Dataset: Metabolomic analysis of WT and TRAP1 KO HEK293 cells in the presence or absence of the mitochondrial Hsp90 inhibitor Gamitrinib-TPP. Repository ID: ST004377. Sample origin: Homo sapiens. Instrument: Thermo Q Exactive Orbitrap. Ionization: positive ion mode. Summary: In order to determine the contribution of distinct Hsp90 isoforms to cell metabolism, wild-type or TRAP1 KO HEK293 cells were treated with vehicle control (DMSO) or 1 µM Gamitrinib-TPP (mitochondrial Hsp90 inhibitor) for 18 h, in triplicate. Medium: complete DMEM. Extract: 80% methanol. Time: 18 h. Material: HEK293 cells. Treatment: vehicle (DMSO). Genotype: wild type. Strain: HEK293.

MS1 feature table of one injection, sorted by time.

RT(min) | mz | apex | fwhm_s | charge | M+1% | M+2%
8.73 | 253.067 | 8.9e4 | 19 | - | - | -
8.73 | 434.084 | 6.2e4 | 14 | - | - | -
8.73 | 440.088 | 4.1e4 | 14 | - | - | -
8.73 | 442.086 | 2.5e4 | 14 | - | - | -
8.73 | 563.127 | 2.3e4 | 10 | - | - | -
8.73 | 76.076 | 2.3e4 | 78 | - | - | -
8.73 | 382.109 | 2.0e4 | 9 | - | - | -
8.75 | 418.107 | 7.2e4 | 12 | - | - | -
8.75 | 294.093 | 6.6e4 | 19 | - | - | -
8.75 | 396.125 | 6.1e4 | 11 | - | - | -
8.75 | 190.107 | 5.5e4 | 24 | - | - | -
8.75 | 239.106 | 4.4e4 | 16 | - | - | -
8.75 | 346.068 | 3.9e4 | 11 | - | - | -
8.75 | 171.076 | 3.6e4 | 32 | - | - | -
8.75 | 338.066 | 3.5e4 | 14 | - | - | -
8.75 | 341.083 | 2.7e4 | 8 | - | - | -
8.75 | 262.129 | 2.5e4 | 19 | - | - | -
8.75 | 120.081 | 1.8e4 | 25 | - | - | -
8.77 | 344.070 | 6.0e4 | 14 | - | - | -
8.77 | 385.101 | 3.8e4 | 15 | - | - | -
8.77 | 349.085 | 3.5e4 | 14 | - | - | -
8.77 | 327.032 | 2.9e4 | 18 | - | - | -
8.77 | 451.952 | 2.9e4 | 21 | - | - | -
8.77 | 241.154 | 2.8e4 | 14 | - | - | -
8.77 | 365.063 | 2.8e4 | 13 | - | - | -
8.77 | 387.044 | 2.7e4 | 9 | - | - | -
8.77 | 432.086 | 2.7e4 | 8 | - | - | -
8.77 | 214.056 | 2.0e4 | 19 | - | - | -
8.77 | 151.061 | 1.7e4 | 71 | - | - | -
8.77 | 147.076 | 1.6e4 | 10 | - | - | -
8.79 | 360.048 | 6.2e4 | 15 | - | - | -
8.79 | 371.067 | 3.0e4 | 9 | - | - | -
8.79 | 207.088 | 2.7e4 | 18 | - | - | -
8.79 | 382.996 | 2.2e4 | 19 | - | - | -
8.79 | 151.087 | 2.2e4 | 23 | - | - | -
8.81 | 158.092 | 1.1e5 | 14 | - | - | -
8.81 | 203.139 | 1.0e5 | 16 | - | - | -
8.81 | 152.071 | 5.1e4 | 19 | - | - | -
8.81 | 282.119 | 2.8e4 | 18 | - | - | -
8.81 | 161.092 | 2.3e4 | 34 | - | - | -
8.81 | 182.025 | 1.7e4 | 25 | - | - | -
8.83 | 143.082 | 5.5e4 | 35 | - | - | -
8.83 | 334.093 | 4.9e4 | 17 | - | - | -
8.83 | 275.049 | 4.7e4 | 15 | - | - | -
8.83 | 211.969 | 3.3e4 | 12 | - | - | -
8.83 | 385.046 | 3.0e4 | 13 | - | - | -
8.83 | 112.087 | 1.7e4 | 18 | - | - | -
8.86 | 195.996 | 9.6e4 | 13 | - | - | -
8.86 | 316.025 | 5.5e4 | 12 | - | - | -
8.86 | 291.026 | 4.3e4 | 19 | - | - | -
8.86 | 279.978 | 4.0e4 | 13 | - | - | -
8.86 | 332.002 | 2.9e4 | 12 | - | - | -
8.86 | 347.020 | 2.3e4 | 12 | - | - | -
8.86 | 249.016 | 2.2e4 | 12 | - | - | -
8.86 | 401.024 | 2.0e4 | 8 | - | - | -
8.86 | 271.990 | 2.0e4 | 14 | - | - | -
8.88 | 256.017 | 1.0e5 | 12 | - | - | -
8.88 | 312.111 | 9.1e4 | 17 | 1 | 10 | -
8.88 | 214.006 | 6.6e4 | 14 | - | - | -
8.88 | 231.972 | 3.9e4 | 12 | - | - | -
8.88 | 294.043 | 3.5e4 | 15 | - | - | -
8.88 | 398.028 | 2.2e4 | 8 | - | - | -
8.88 | 318.023 | 2.0e4 | 9 | - | - | -
8.88 | 356.075 | 1.6e4 | 9 | - | - | -
8.92 | 86.024 | 2.2e4 | 23 | - | - | -
8.92 | 338.884 | 1.7e4 | 14 | - | - | -
8.94 | 229.155 | 7.3e4 | 15 | - | - | -
8.94 | 196.097 | 2.1e4 | 15 | - | - | -
8.94 | 343.049 | 2.1e4 | 7 | - | - | -
8.97 | 179.994 | 3.2e4 | 20 | - | - | -
8.97 | 244.932 | 2.9e4 | 15 | - | - | -
8.97 | 184.920 | 2.5e4 | 17 | - | - | -
8.97 | 84.056 | 2.1e4 | 28 | - | - | -
8.97 | 147.959 | 1.7e4 | 5 | - | - | -
8.99 | 211.069 | 2.5e5 | 22 | - | - | -
8.99 | 247.004 | 2.4e5 | 54 | - | - | -
8.99 | 189.087 | 2.2e5 | 18 | 1 | 9 | -
8.99 | 139.050 | 1.3e5 | 18 | - | - | -
8.99 | 208.025 | 3.6e4 | 54 | - | - | -
8.99 | 226.988 | 3.4e4 | 10 | - | - | -
8.99 | 218.139 | 3.3e4 | 25 | - | - | -
8.99 | 249.001 | 2.8e4 | 56 | - | - | -
8.99 | 160.902 | 2.5e4 | 10 | - | - | -
8.99 | 172.060 | 2.4e4 | 19 | - | - | -
8.99 | 173.165 | 1.9e4 | 22 | - | - | -
8.99 | 278.955 | 1.7e4 | 12 | - | - | -
8.99 | 204.994 | 1.7e4 | 18 | - | - | -
9.01 | 206.027 | 2.4e5 | 54 | - | - | -
9.01 | 262.982 | 1.3e5 | 53 | - | - | -
9.01 | 329.007 | 9.8e4 | 71 | 1 | 19 | 17
9.01 | 184.062 | 3.0e4 | 36 | - | - | -
9.01 | 302.974 | 2.8e4 | 59 | - | - | -
9.01 | 202.123 | 2.2e4 | 28 | - | - | -
9.01 | 189.970 | 2.0e4 | 12 | - | - | -
9.01 | 239.149 | 1.7e4 | 38 | - | - | -
9.03 | 186.995 | 1.2e5 | 68 | - | - | -
9.03 | 364.016 | 2.6e4 | 9 | - | - | -
9.03 | 426.987 | 2.1e4 | 8 | - | - | -
9.03 | 411.010 | 2.0e4 | 11 | - | - | -
9.03 | 146.926 | 2.0e4 | 11 | - | - | -
9.03 | 113.107 | 1.9e4 | 14 | - | - | -
9.03 | 133.086 | 1.8e4 | 18 | - | - | -
9.03 | 186.185 | 1.8e4 | 30 | - | - | -
9.03 | 256.175 | 1.6e4 | 18 | - | - | -
9.05 | 198.209 | 1.3e5 | 65 | 2 | 30 | -
9.05 | 185.021 | 4.9e4 | 143 | - | - | -
9.05 | 189.123 | 4.4e4 | 14 | - | - | -
9.05 | 304.008 | 4.1e4 | 23 | - | - | -
9.05 | 285.043 | 3.9e4 | 19 | - | - | -
9.05 | 144.066 | 3.6e4 | 170 | - | - | -
9.05 | 288.030 | 3.5e4 | 23 | - | - | -
9.05 | 248.005 | 2.9e4 | 18 | - | - | -
9.05 | 297.989 | 2.8e4 | 18 | - | - | -
9.05 | 220.971 | 2.6e4 | 15 | - | - | -
9.05 | 226.012 | 2.6e4 | 14 | - | - | -
9.05 | 154.086 | 2.5e4 | 29 | - | - | -
9.05 | 323.040 | 2.2e4 | 27 | - | - | -
9.05 | 367.046 | 2.2e4 | 14 | - | - | -
9.05 | 201.072 | 2.1e4 | 20 | - | - | -
9.05 | 202.006 | 2.0e4 | 13 | - | - | -
9.05 | 227.043 | 1.9e4 | 19 | - | - | -
9.05 | 272.150 | 1.8e4 | 27 | - | - | -
9.05 | 301.020 | 1.8e4 | 15 | - | - | -
9.05 | 395.410 | 1.7e4 | 21 | - | - | -
9.05 | 153.066 | 1.7e4 | 13 | - | - | -
9.05 | 126.022 | 1.7e4 | 27 | - | - | -
9.05 | 286.943 | 1.7e4 | 13 | - | - | -
9.07 | 182.048 | 1.2e5 | 15 | - | - | -
9.07 | 252.033 | 8.7e4 | 16 | - | - | -
9.07 | 155.118 | 5.7e4 | 24 | - | - | -
9.07 | 232.017 | 5.6e4 | 16 | - | - | -
9.07 | 202.056 | 5.2e4 | 36 | - | - | -
9.07 | 162.136 | 4.6e4 | 16 | - | - | -
9.07 | 279.038 | 4.3e4 | 15 | - | - | -
9.07 | 185.059 | 4.3e4 | 33 | - | - | -
9.07 | 162.091 | 4.2e4 | 12 | - | - | -
9.07 | 207.028 | 3.0e4 | 29 | - | - | -
9.07 | 251.124 | 2.8e4 | 7 | - | - | -
9.07 | 180.044 | 2.7e4 | 9 | - | - | -
9.07 | 304.088 | 2.6e4 | 11 | - | - | -
9.07 | 142.035 | 2.3e4 | 18 | - | - | -
9.07 | 239.019 | 2.3e4 | 14 | - | - | -
9.07 | 161.165 | 2.0e4 | 14 | - | - | -
9.07 | 168.066 | 2.0e4 | 11 | - | - | -
9.07 | 258.170 | 1.9e4 | 30 | - | - | -
9.07 | 135.066 | 1.9e4 | 17 | - | - | -
9.07 | 162.058 | 1.8e4 | 11 | - | - | -
9.07 | 148.076 | 1.7e4 | 6 | - | - | -
9.09 | 162.124 | 9.8e4 | 7 | - | - | -
9.09 | 224.088 | 8.5e4 | 37 | - | - | -
9.09 | 182.072 | 7.5e4 | 15 | - | - | -
9.09 | 233.051 | 7.4e4 | 15 | - | - | -
9.09 | 274.027 | 5.5e4 | 19 | - | - | -
9.09 | 320.065 | 4.1e4 | 17 | - | - | -
9.09 | 274.015 | 3.7e4 | 19 | - | - | -
9.09 | 230.051 | 3.3e4 | 14 | - | - | -
9.09 | 309.037 | 2.7e4 | 12 | - | - | -
9.09 | 231.143 | 2.3e4 | 73 | - | - | -
9.09 | 185.092 | 1.8e4 | 13 | - | - | -
9.09 | 94.045 | 1.8e4 | 27 | - | - | -
9.09 | 169.097 | 1.6e4 | 19 | - | - | -
9.09 | 416.039 | 1.6e4 | 10 | - | - | -
9.11 | 199.039 | 1.8e5 | 27 | - | - | -
9.11 | 207.998 | 1.2e5 | 15 | - | - | -
9.11 | 263.061 | 8.4e4 | 19 | - | - | -
9.11 | 162.099 | 5.9e4 | 7 | - | - | -
9.11 | 302.121 | 3.6e4 | 15 | - | - | -
9.11 | 249.983 | 3.6e4 | 15 | - | - | -
9.11 | 350.013 | 3.0e4 | 15 | - | - | -
9.11 | 373.322 | 2.9e4 | 10 | - | - | -
9.11 | 471.066 | 2.5e4 | 10 | - | - | -
9.11 | 268.060 | 2.5e4 | 16 | - | - | -
9.11 | 339.077 | 2.4e4 | 7 | - | - | -
9.11 | 355.042 | 2.3e4 | 5 | - | - | -
9.11 | 166.048 | 2.2e4 | 25 | - | - | -
9.11 | 296.009 | 2.1e4 | 11 | - | - | -
9.11 | 131.118 | 2.1e4 | 57 | - | - | -
9.11 | 134.060 | 2.0e4 | 25 | - | - | -
9.13 | 140.002 | 1.9e5 | 161 | - | - | -
9.13 | 305.098 | 1.3e5 | 18 | - | - | -
9.13 | 124.024 | 9.9e4 | 170 | - | - | -
9.13 | 184.045 | 7.3e4 | 82 | - | - | -
9.13 | 184.085 | 6.5e4 | 15 | - | - | -
9.13 | 250.051 | 6.0e4 | 15 | - | - | -
9.13 | 199.180 | 5.0e4 | 19 | - | - | -
9.13 | 268.010 | 4.0e4 | 19 | - | - | -
9.13 | 203.052 | 3.9e4 | 14 | - | - | -
9.13 | 240.065 | 3.8e4 | 32 | - | - | -
9.13 | 277.002 | 3.8e4 | 19 | - | - | -
9.13 | 227.064 | 3.6e4 | 11 | - | - | -
9.13 | 334.036 | 2.5e4 | 14 | - | - | -
9.13 | 367.150 | 2.2e4 | 5 | - | - | -
9.13 | 148.060 | 1.9e4 | 14 | - | - | -
9.15 | 163.110 | 2.3e5 | 14 | - | - | -
9.15 | 395.080 | 1.0e5 | 11 | 1 | 22 | -
9.15 | 280.139 | 9.1e4 | 15 | - | - | -
9.15 | 361.059 | 7.5e4 | 12 | - | - | -
9.15 | 119.049 | 6.6e4 | 15 | - | - | -
9.15 | 146.111 | 5.6e4 | 10 | - | - | -
9.15 | 373.086 | 4.5e4 | 12 | - | - | -
9.15 | 367.081 | 4.4e4 | 11 | - | - | -
9.15 | 200.068 | 3.9e4 | 11 | - | - | -
9.15 | 339.065 | 3.7e4 | 10 | - | - | -
9.15 | 165.047 | 3.0e4 | 9 | - | - | -
9.15 | 505.086 | 2.9e4 | 11 | - | - | -
9.15 | 310.176 | 2.6e4 | 9 | - | - | -
9.15 | 263.031 | 2.5e4 | 14 | - | - | -
9.15 | 445.075 | 2.1e4 | 11 | - | - | -
9.15 | 411.054 | 2.1e4 | 5 | - | - | -
9.15 | 249.046 | 2.0e4 | 10 | - | - | -
9.17 | 123.044 | 2.6e5 | 15 | 1 | 10 | -
9.17 | 223.108 | 1.4e5 | 11 | 1 | 14 | -
9.17 | 343.058 | 6.9e4 | 18 | - | - | -
9.17 | 321.075 | 5.6e4 | 12 | - | - | -
9.17 | 79.990 | 5.3e4 | 23 | - | - | -
9.17 | 258.108 | 4.9e4 | 10 | - | - | -
9.17 | 211.144 | 3.7e4 | 12 | - | - | -
9.17 | 389.063 | 3.6e4 | 14 | - | - | -
9.17 | 598.136 | 3.5e4 | 5 | - | - | -
9.17 | 384.114 | 3.1e4 | 12 | - | - | -
9.17 | 351.104 | 2.9e4 | 9 | - | - | -
9.17 | 164.067 | 2.9e4 | 25 | - | - | -
9.17 | 118.065 | 2.8e4 | 15 | - | - | -
9.17 | 141.102 | 2.6e4 | 9 | - | - | -
9.17 | 576.140 | 2.3e4 | 9 | - | - | -
9.17 | 182.068 | 2.3e4 | 10 | - | - | -
9.17 | 466.037 | 2.2e4 | 14 | - | - | -
9.17 | 87.044 | 2.1e4 | 26 | - | - | -
9.17 | 391.986 | 1.9e4 | 19 | - | - | -
9.20 | 147.044 | 2.1e5 | 18 | 1 | 11 | -
9.20 | 327.080 | 1.3e5 | 18 | 1 | 24 | 13
9.20 | 242.019 | 1.1e5 | 16 | - | - | -
9.20 | 267.071 | 5.8e4 | 14 | - | - | -
9.20 | 129.139 | 5.7e4 | 60 | - | - | -
9.20 | 450.059 | 3.2e4 | 19 | - | - | -
9.20 | 164.128 | 3.0e4 | 77 | - | - | -
9.20 | 280.090 | 2.8e4 | 10 | - | - | -
9.20 | 98.975 | 2.8e4 | 45 | - | - | -
9.20 | 394.010 | 2.5e4 | 19 | - | - | -
9.20 | 307.095 | 2.0e4 | 11 | - | - | -
9.20 | 112.112 | 1.9e4 | 17 | - | - | -
9.20 | 237.979 | 1.9e4 | 45 | - | - | -
9.20 | 173.165 | 1.7e4 | 52 | - | - | -
9.22 | 302.031 | 5.6e4 | 19 | - | - | -
9.22 | 164.070 | 4.5e4 | 20 | - | - | -
9.22 | 176.139 | 4.3e4 | 17 | - | - | -
9.22 | 168.099 | 4.3e4 | 14 | - | - | -
9.22 | 445.145 | 3.9e4 | 11 | - | - | -
9.22 | 218.034 | 3.6e4 | 33 | - | - | -
9.22 | 137.060 | 2.8e4 | 16 | - | - | -
9.24 | 200.023 | 1.4e5 | 134 | - | - | -
9.24 | 429.101 | 1.2e5 | 12 | - | - | -
9.24 | 183.078 | 5.9e4 | 15 | - | - | -
9.24 | 286.053 | 5.7e4 | 19 | - | - | -
9.24 | 227.069 | 5.2e4 | 108 | - | - | -
9.24 | 332.009 | 4.0e4 | 20 | - | - | -
9.24 | 311.022 | 4.0e4 | 13 | - | - | -
9.24 | 423.084 | 4.0e4 | 11 | - | - | -
9.24 | 264.001 | 3.7e4 | 16 | - | - | -
9.24 | 261.144 | 3.3e4 | 24 | - | - | -
9.24 | 228.098 | 3.2e4 | 11 | - | - | -
9.24 | 489.109 | 2.9e4 | 12 | - | - | -
9.24 | 302.081 | 2.8e4 | 11 | - | - | -
9.24 | 401.102 | 2.8e4 | 10 | - | - | -
9.24 | 306.100 | 2.5e4 | 11 | - | - | -
9.24 | 309.052 | 1.8e4 | 30 | - | - | -
9.26 | 248.027 | 1.1e5 | 19 | - | - | -
9.26 | 368.057 | 9.2e4 | 18 | 1 | 30 | -
9.26 | 204.123 | 7.3e4 | 6 | - | - | -
9.26 | 218.139 | 7.0e4 | 8 | - | - | -
9.26 | 150.058 | 6.9e4 | 8 | - | - | -
9.26 | 280.049 | 6.2e4 | 16 | - | - | -
9.26 | 146.123 | 5.6e4 | 15 | - | - | -
9.26 | 284.003 | 5.2e4 | 20 | - | - | -
9.26 | 264.071 | 2.9e4 | 18 | - | - | -
9.26 | 146.126 | 2.9e4 | 10 | - | - | -
9.26 | 148.039 | 2.6e4 | 18 | - | - | -
9.26 | 205.097 | 2.6e4 | 8 | - | - | -
9.26 | 407.106 | 2.5e4 | 12 | - | - | -
9.26 | 324.013 | 2.3e4 | 11 | - | - | -
9.26 | 188.070 | 2.2e4 | 11 | - | - | -
9.26 | 84.057 | 2.1e4 | 13 | - | - | -
9.26 | 164.143 | 2.1e4 | 126 | - | - | -
9.26 | 324.093 | 1.9e4 | 15 | - | - | -
9.26 | 149.071 | 1.7e4 | 50 | - | - | -
9.26 | 248.170 | 1.6e4 | 54 | - | - | -
9.28 | 74.096 | 2.5e5 | 142 | - | - | -
9.28 | 152.071 | 4.3e4 | 60 | - | - | -
9.28 | 406.071 | 2.8e4 | 13 | - | - | -
9.28 | 513.083 | 2.0e4 | 9 | - | - | -
9.28 | 392.030 | 1.8e4 | 10 | - | - | -
9.30 | 308.048 | 1.5e5 | 20 | - | - | -
9.30 | 173.092 | 1.2e5 | 11 | - | - | -
9.30 | 140.054 | 9.0e4 | 11 | - | - | -
9.30 | 384.034 | 4.6e4 | 23 | - | - | -
9.32 | 330.008 | 2.0e4 | 42 | - | - | -
9.32 | 330.029 | 2.0e4 | 25 | - | - | -
9.34 | 157.061 | 1.8e5 | 14 | 1 | 7 | -
9.34 | 203.015 | 9.3e4 | 18 | - | - | -
9.34 | 159.168 | 2.5e4 | 86 | - | - | -
9.34 | 270.965 | 2.4e4 | 30 | - | - | -
9.34 | 147.998 | 2.3e4 | 19 | - | - | -
9.36 | 156.102 | 8.5e4 | 18 | - | - | -
9.36 | 153.063 | 1.8e4 | 10 | - | - | -
9.39 | 244.932 | 3.7e4 | 43 | - | - | -
9.39 | 248.005 | 2.7e4 | 31 | - | - | -
9.39 | 173.078 | 2.4e4 | 21 | - | - | -
9.39 | 140.082 | 1.7e4 | 52 | - | - | -
9.41 | 286.996 | 2.6e4 | 33 | - | - | -
9.41 | 232.118 | 1.9e4 | 28 | - | - | -
9.43 | 122.077 | 5.1e4 | 25 | - | - | -
9.43 | 122.076 | 4.8e4 | 8 | - | - | -
9.43 | 411.010 | 2.1e4 | 41 | - | - | -
9.43 | 98.071 | 1.8e4 | 44 | - | - | -
9.43 | 167.090 | 1.6e4 | 21 | - | - | -
9.45 | 194.048 | 1.0e5 | 17 | - | - | -
9.45 | 210.957 | 4.6e4 | 47 | - | - | -
9.45 | 343.234 | 3.1e4 | 14 | - | - | -
9.45 | 244.129 | 3.1e4 | 9 | - | - | -
9.45 | 246.108 | 1.8e4 | 13 | - | - | -
9.47 | 144.927 | 2.3e5 | 47 | - | - | -
9.47 | 122.077 | 6.2e4 | 18 | - | - | -
9.47 | 238.012 | 3.9e4 | 17 | - | - | -
9.47 | 261.076 | 3.3e4 | 17 | - | - | -
9.47 | 189.970 | 2.9e4 | 40 | - | - | -
9.47 | 160.901 | 2.9e4 | 33 | - | - | -
9.47 | 286.943 | 2.3e4 | 33 | - | - | -
9.47 | 247.079 | 1.9e4 | 16 | - | - | -
9.47 | 352.968 | 1.8e4 | 25 | - | - | -
9.47 | 127.112 | 1.8e4 | 42 | - | - | -
9.50 | 344.984 | 4.1e4 | 63 | - | - | -
9.50 | 265.077 | 3.4e4 | 16 | - | - | -
9.50 | 242.031 | 2.7e4 | 16 | - | - | -
9.50 | 148.034 | 1.8e4 | 17 | - | - | -
9.50 | 426.987 | 1.7e4 | 28 | - | - | -
9.50 | 149.117 | 1.6e4 | 41 | - | - | -
9.52 | 226.053 | 7.7e4 | 18 | - | - | -
9.52 | 204.072 | 7.5e4 | 18 | - | - | -
9.52 | 234.918 | 5.2e4 | 38 | - | - | -
9.52 | 277.089 | 3.0e4 | 16 | - | - | -
9.52 | 378.133 | 2.0e4 | 9 | - | - | -
9.52 | 309.041 | 1.8e4 | 16 | - | - | -
9.54 | 226.988 | 4.6e4 | 42 | - | - | -
9.54 | 287.059 | 3.8e4 | 17 | - | - | -
9.54 | 203.103 | 2.8e4 | 15 | - | - | -
9.54 | 281.054 | 2.6e4 | 16 | - | - | -
9.54 | 117.066 | 2.4e4 | 52 | - | - | -
9.54 | 302.052 | 2.4e4 | 20 | - | - | -
9.54 | 248.124 | 2.0e4 | 15 | - | - | -
9.54 | 230.231 | 1.8e4 | 36 | - | - | -
9.56 | 122.086 | 6.5e4 | 22 | - | - | -
9.56 | 123.078 | 5.3e4 | 24 | - | - | -
9.56 | 184.920 | 4.4e4 | 29 | - | - | -
9.56 | 220.049 | 2.5e4 | 17 | - | - | -
9.56 | 331.023 | 2.4e4 | 17 | - | - | -
9.56 | 146.926 | 2.1e4 | 46 | - | - | -
9.56 | 186.912 | 2.0e4 | 35 | - | - | -
9.56 | 194.102 | 1.9e4 | 20 | - | - | -
9.56 | 248.035 | 1.8e4 | 17 | - | - | -
9.58 | 127.050 | 1.9e5 | 13 | - | - | -
9.58 | 175.108 | 1.6e5 | 13 | 1 | 10 | -
9.58 | 168.946 | 1.3e5 | 39 | - | - | -
9.58 | 197.090 | 5.4e4 | 18 | - | - | -
9.58 | 147.076 | 5.4e4 | 33 | - | - | -
9.58 | 106.972 | 3.6e4 | 50 | - | - | -
9.58 | 219.071 | 2.6e4 | 12 | - | - | -
9.58 | 147.959 | 2.3e4 | 30 | - | - | -
9.58 | 86.024 | 2.1e4 | 47 | - | - | -
9.58 | 404.913 | 2.0e4 | 29 | - | - | -
9.58 | 344.892 | 1.7e4 | 30 | - | - | -
9.58 | 380.868 | 1.7e4 | 35 | - | - | -
9.61 | 296.918 | 2.4e4 | 33 | - | - | -
9.61 | 250.892 | 2.0e4 | 35 | - | - | -
9.63 | 218.139 | 4.7e4 | 8 | - | - | -
9.63 | 78.956 | 3.9e4 | 48 | - | - | -
9.63 | 323.909 | 2.7e4 | 42 | - | - | -
9.63 | 400.887 | 1.9e4 | 35 | - | - | -
9.63 | 133.982 | 1.8e4 | 68 | - | - | -
9.63 | 444.894 | 1.7e4 | 18 | - | - | -
9.65 | 250.949 | 3.3e4 | 38 | - | - | -
9.65 | 278.903 | 2.8e4 | 43 | - | - | -
9.67 | 321.914 | 3.9e4 | 43 | - | - | -
9.69 | 322.910 | 1.4e5 | 44 | - | - | -
9.69 | 147.118 | 2.5e4 | 26 | - | - | -
9.69 | 316.080 | 1.8e4 | 37 | - | - | -
9.72 | 205.068 | 1.9e5 | 25 | - | - | -
9.72 | 148.114 | 9.1e4 | 26 | - | - | -
9.72 | 338.884 | 3.1e4 | 46 | - | - | -
9.72 | 304.899 | 3.0e4 | 43 | - | - | -
9.74 | 202.069 | 5.9e4 | 21 | - | - | -
9.74 | 122.078 | 3.0e4 | 8 | - | - | -
9.76 | 284.134 | 1.3e5 | 18 | 1 | 12 | -
9.76 | 306.116 | 8.2e4 | 12 | - | - | -
9.76 | 177.087 | 4.3e4 | 12 | - | - | -
9.76 | 183.043 | 3.1e4 | 13 | - | - | -
9.76 | 333.169 | 2.6e4 | 13 | - | - | -
9.76 | 429.092 | 2.1e4 | 12 | - | - | -
9.78 | 104.112 | 1.9e4 | 16 | - | - | -
9.80 | 407.110 | 3.0e4 | 14 | - | - | -
9.83 | 385.129 | 1.9e5 | 13 | 1 | 14 | -
